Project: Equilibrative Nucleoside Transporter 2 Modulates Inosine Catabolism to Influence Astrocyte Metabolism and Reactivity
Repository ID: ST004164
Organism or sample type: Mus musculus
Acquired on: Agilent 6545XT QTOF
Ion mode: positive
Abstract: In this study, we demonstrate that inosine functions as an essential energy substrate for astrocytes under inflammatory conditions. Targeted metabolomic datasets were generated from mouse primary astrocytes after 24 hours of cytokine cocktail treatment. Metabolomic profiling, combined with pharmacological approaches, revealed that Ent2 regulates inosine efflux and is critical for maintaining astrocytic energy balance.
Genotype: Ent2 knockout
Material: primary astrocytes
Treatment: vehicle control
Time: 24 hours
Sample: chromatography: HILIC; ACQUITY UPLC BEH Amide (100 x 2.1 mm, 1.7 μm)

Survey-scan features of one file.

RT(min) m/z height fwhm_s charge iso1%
8.14 716.559 7.7e2 3 - -
8.14 857.872 4.1e2 9 - -
8.15 953.078 8.0e2 13 - -
8.15 781.519 7.1e2 17 - -
8.15 909.941 6.4e2 11 - -
8.15 955.409 5.0e2 19 - -
8.15 859.769 4.0e2 13 - -
8.15 320.873 3.4e2 12 - -
8.15 1224.524 3.3e2 10 - -
8.16 1074.458 3.2e2 4 - -
8.17 952.187 6.5e2 24 1 79
8.17 716.478 4.8e2 7 - -
8.17 781.335 3.6e2 7 - -
8.17 251.981 2.8e2 3 - -
8.17 957.628 2.7e2 5 - -
8.18 952.299 1.4e3 21 - -
8.18 857.471 1.3e3 20 - -
8.18 1071.710 8.8e2 19 - -
8.18 910.053 6.6e2 8 - -
8.18 857.771 7.7e2 18 - -
8.18 818.945 3.4e2 7 - -
8.18 121.040 2.4e2 4 - -
8.20 909.829 5.1e2 8 3 131
8.20 859.669 4.5e2 12 - -
8.20 716.642 4.3e2 10 - -
8.20 819.046 4.0e2 5 - -
8.20 780.159 3.4e2 3 - -
8.20 139.094 2.8e2 5 - -
8.20 147.169 2.6e2 4 - -
8.21 780.065 5.4e2 7 - -
8.21 909.715 4.8e2 8 - -
8.21 165.054 3.1e2 7 - -
8.21 156.962 2.7e2 6 - -
8.22 109.064 4.7e2 9 - -
8.22 124.076 4.4e2 9 - -
8.22 910.271 3.8e2 3 - -
8.22 123.055 2.5e2 9 - -
8.23 70.066 5.1e2 90 - -
8.25 132.076 2.9e2 5 - -
8.28 105.954 3.2e2 3 - -
8.28 235.060 3.1e2 2 - -
8.29 152.070 3.1e2 4 - -
8.32 153.138 3.2e2 8 - -
8.33 123.055 3.0e2 4 - -
8.33 901.656 3.6e2 7 - -
8.33 170.118 3.2e2 7 - -
8.34 826.852 7.1e2 13 - -
8.34 107.086 3.6e2 10 - -
8.34 128.070 3.4e2 18 - -
8.35 991.819 5.9e2 18 - -
8.37 992.121 9.1e2 10 - -
8.37 902.019 9.0e2 12 - -
8.37 826.935 6.3e2 13 - -
8.37 992.420 4.9e2 7 - -
8.37 116.071 4.8e2 19 - -
8.37 661.614 3.7e2 3 - -
8.37 320.873 3.5e2 3 - -
8.37 436.089 2.8e2 4 - -
8.38 826.768 5.5e2 18 - -
8.38 992.321 5.4e2 17 - -
8.38 708.946 4.8e2 8 - -
8.38 661.749 3.6e2 7 - -
8.38 994.416 3.5e2 5 - -
8.38 902.383 3.4e2 3 - -
8.38 205.035 3.0e2 2 - -
8.38 901.745 6.6e2 3 - -
8.38 182.081 3.2e2 6 - -
8.38 135.044 2.6e2 4 - -
8.39 901.928 1.1e3 11 - -
8.39 991.919 7.5e2 13 - -
8.39 763.402 5.2e2 5 - -
8.39 250.987 3.9e2 57 - -
8.39 152.070 3.4e2 5 - -
8.39 112.076 3.0e2 6 - -
8.40 901.838 6.9e2 15 - -
8.40 251.982 3.0e2 11 - -
8.41 200.094 1.0e3 33 - -
8.41 992.020 7.5e2 16 - -
8.41 708.874 5.3e2 11 - -
8.41 902.292 4.9e2 13 - -
8.41 129.102 3.5e2 7 - -
8.41 156.139 3.0e2 5 - -
8.41 100.076 2.7e2 8 - -
8.42 992.221 7.6e2 13 - -
8.42 902.201 6.7e2 15 - -
8.42 125.071 4.6e2 22 - -
8.42 763.478 4.5e2 7 - -
8.42 827.105 4.3e2 5 - -
8.42 826.683 4.2e2 12 3 115
8.43 709.015 4.1e2 3 - -
8.43 101.060 3.3e2 11 - -
8.46 709.088 4.7e2 5 - -
8.46 127.075 4.1e2 33 - -
8.47 763.249 4.9e2 11 - -
8.47 124.076 3.4e2 3 - -
8.47 183.102 3.3e2 9 - -
8.48 115.076 2.7e2 7 - -
8.48 902.110 8.1e2 14 - -
8.48 130.142 3.9e2 9 - -
8.50 112.076 4.3e2 24 - -
8.50 109.064 4.1e2 6 - -
8.50 763.400 3.9e2 4 - -
8.50 153.138 3.3e2 4 - -
8.50 121.040 2.7e2 7 - -
8.51 992.420 3.5e2 2 - -
8.53 436.089 3.4e2 11 - -
8.54 156.139 4.0e2 15 - -
8.55 84.045 5.1e2 65 - -
8.57 111.080 6.0e2 12 - -
8.57 425.362 2.6e2 3 - -
8.58 320.873 3.7e2 13 - -
8.58 125.071 2.6e2 9 - -
8.58 195.122 3.5e2 24 - -
8.59 138.952 3.0e2 6 - -
8.59 251.982 2.6e2 8 - -
8.60 147.169 2.7e2 3 - -
8.62 194.117 9.3e2 256 - -
8.62 100.076 3.9e2 5 - -
8.62 114.091 2.5e2 4 - -
8.63 165.054 3.1e2 3 - -
8.63 123.116 3.1e2 6 - -
8.63 413.264 2.7e2 5 - -
8.63 153.091 4.2e2 57 - -
8.63 94.065 2.6e2 4 - -
8.64 182.081 3.0e2 8 - -
8.65 827.017 2.9e2 5 - -
8.65 375.097 2.7e2 3 - -
8.65 202.105 2.5e2 4 - -
8.67 103.086 5.8e2 81 - -
8.67 109.064 4.1e2 10 - -
8.67 98.060 3.2e2 6 - -
8.67 137.096 3.0e2 6 - -
8.68 79.054 4.4e2 10 - -
8.69 86.060 1.1e3 86 - -
8.69 128.070 4.1e2 17 - -
8.71 263.145 7.9e2 21 - -
8.71 142.142 2.2e2 4 - -
8.72 686.282 5.5e2 19 - -
8.73 174.160 1.0e3 13 - -
8.73 511.199 3.8e2 13 - -
8.73 157.134 2.5e2 3 - -
8.75 707.261 5.0e2 23 - -
8.76 400.648 5.6e2 11 - -
8.77 156.961 3.9e2 11 - -
8.78 55.054 5.6e2 19 - -
8.78 152.070 3.7e2 23 - -
8.78 122.096 4.2e2 49 - -
8.79 113.108 4.8e2 28 - -
8.79 124.076 4.6e2 14 - -
8.79 116.071 4.4e2 36 - -
8.81 100.076 3.9e2 47 - -
8.82 138.951 3.7e2 7 - -
8.83 154.086 3.6e2 5 - -
8.83 114.092 3.6e2 11 - -
8.83 195.137 3.1e2 4 - -
8.84 108.044 3.3e2 3 - -
8.86 125.071 2.9e2 4 - -
8.87 275.208 7.6e2 9 - -
8.87 175.119 3.7e2 14 - -
8.88 108.080 2.9e2 3 - -
8.90 112.076 3.5e2 3 - -
8.93 413.264 3.5e2 5 - -
8.93 119.087 2.6e2 4 - -
8.93 251.981 2.4e2 5 - -
8.93 124.076 4.0e2 10 - -
8.94 108.044 2.9e2 3 - -
8.96 156.961 3.2e2 6 - -
8.96 121.040 2.8e2 2 - -
8.97 154.086 2.6e2 4 - -
8.97 138.952 3.0e2 4 - -
8.98 55.054 4.3e2 5 - -
8.99 212.095 5.6e2 198 - -
9.00 183.102 2.9e2 9 - -
9.01 139.095 2.6e2 8 - -
9.02 155.070 3.7e2 9 - -
9.02 200.095 8.0e2 8 - -
9.04 79.054 4.3e2 11 - -
9.04 128.070 3.8e2 37 - -
9.04 123.117 2.9e2 5 - -
9.05 130.141 2.7e2 5 - -
9.06 125.071 3.2e2 6 - -
9.08 116.071 4.4e2 12 - -
9.08 101.060 4.0e2 57 - -
9.09 124.077 4.4e2 7 - -
9.09 98.975 4.1e2 21 - -
9.10 119.087 2.8e2 7 - -
9.10 154.086 2.4e2 4 - -
9.11 139.075 4.9e2 120 - -
9.11 250.987 3.2e2 9 - -
9.12 252.162 9.6e2 7 - -
9.12 425.361 3.2e2 2 - -
9.13 202.105 3.1e2 4 - -
9.14 143.154 2.7e2 3 - -
9.17 127.075 4.4e2 21 - -
9.17 175.118 3.2e2 9 - -
9.17 55.054 3.4e2 10 - -
9.18 330.232 1.4e3 42 - -
9.19 153.138 2.4e2 3 - -
9.20 156.139 4.1e2 18 - -
9.20 73.085 3.1e2 8 - -
